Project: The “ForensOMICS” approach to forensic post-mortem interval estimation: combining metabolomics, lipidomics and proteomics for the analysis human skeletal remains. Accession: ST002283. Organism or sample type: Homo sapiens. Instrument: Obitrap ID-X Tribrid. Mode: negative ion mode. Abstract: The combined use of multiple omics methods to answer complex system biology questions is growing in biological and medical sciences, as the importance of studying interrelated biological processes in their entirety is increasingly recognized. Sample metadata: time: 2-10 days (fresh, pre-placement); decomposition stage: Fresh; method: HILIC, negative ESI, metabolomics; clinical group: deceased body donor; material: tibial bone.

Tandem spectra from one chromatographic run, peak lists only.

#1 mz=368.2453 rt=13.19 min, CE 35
• 61.979 → 39
• 92.057 → 48
• 156.998 → 41
• 199.762 → 38
• 224.076 → 76
• 324.092 → 100

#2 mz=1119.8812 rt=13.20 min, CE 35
• 336.892 → 6
• 336.916 → 8
• 387.872 → 6
• 630.700 → 7
• 687.486 → 9
• 718.929 → 7
• 941.781 → 100
• 1029.001 → 8
• 1055.859 → 9

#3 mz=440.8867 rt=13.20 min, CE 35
• 93.111 → 6
• 108.928 → 5
• 146.960 → 39
• 156.040 → 6
• 174.955 → 100
• 214.034 → 6
• 260.205 → 6
• 304.913 → 96
• 342.373 → 5

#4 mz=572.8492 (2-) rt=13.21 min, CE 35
• 122.681 → 8
• 123.353 → 8
• 131.089 → 9
• 162.177 → 9
• 163.190 → 10
• 164.926 → 74
• 173.404 → 100
• 173.413 → 17
• 174.955 → 60
• 232.914 → 52
• 242.942 → 32
• 273.011 → 12
• 287.145 → 12
• 300.900 → 52
• 310.930 → 20
• 368.888 → 62
• 372.554 → 12
• 375.175 → 12
• 378.462 → 12
• 445.617 → 11
• 472.557 → 14
• 758.922 → 14
• 855.502 → 12
• 863.263 → 13
• 895.259 → 12

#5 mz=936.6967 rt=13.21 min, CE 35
• 96.104 → 42
• 98.970 → 46
• 109.891 → 47
• 110.907 → 57
• 118.039 → 49
• 151.124 → 62
• 213.263 → 100
• 219.988 → 71
• 295.882 → 78
• 562.151 → 81
• 838.691 → 84

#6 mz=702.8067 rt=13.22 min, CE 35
• 108.954 → 33
• 153.056 → 32
• 174.956 → 34
• 257.165 → 31
• 290.822 → 28
• 293.154 → 32
• 294.885 → 37
• 304.914 → 100
• 339.371 → 38
• 498.848 → 38

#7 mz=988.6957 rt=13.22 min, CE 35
• 108.896 → 2
• 112.985 → 7
• 123.015 → 2
• 129.011 → 2
• 134.871 → 3
• 328.727 → 3
• 357.377 → 4
• 376.206 → 3
• 593.775 → 4
• 692.994 → 4
• 800.070 → 3
• 942.783 → 100
• 942.894 → 3
• 949.123 → 3
• 955.825 → 3

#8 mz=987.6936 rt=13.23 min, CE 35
• 112.985 → 3
• 233.856 → 2
• 239.044 → 2
• 247.875 → 2
• 322.779 → 2
• 330.659 → 3
• 334.658 → 2
• 421.315 → 3
• 456.352 → 3
• 536.379 → 3
• 598.672 → 3
• 687.487 → 3
• 941.780 → 100

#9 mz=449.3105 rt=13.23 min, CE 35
• 104.026 → 94
• 104.921 → 100
• 139.150 → 99
• 200.120 → 92
• 272.164 → 97
• 330.094 → 91
• 347.968 → 95

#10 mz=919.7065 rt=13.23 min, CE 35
• 610.511 → 3
• 628.521 → 2
• 741.605 → 21
• 742.607 → 100
• 874.703 → 35

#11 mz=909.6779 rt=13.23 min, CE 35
• 119.982 → 68
• 148.035 → 67
• 283.059 → 90
• 285.028 → 82
• 354.720 → 83
• 382.462 → 79
• 459.097 → 88
• 541.571 → 95
• 704.826 → 100

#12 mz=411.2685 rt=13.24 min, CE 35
• 75.105 → 26
• 78.918 → 100
• 132.002 → 32
• 155.167 → 30
• 232.157 → 30
• 236.124 → 32
• 257.972 → 27
• 263.117 → 26
• 344.876 → 31
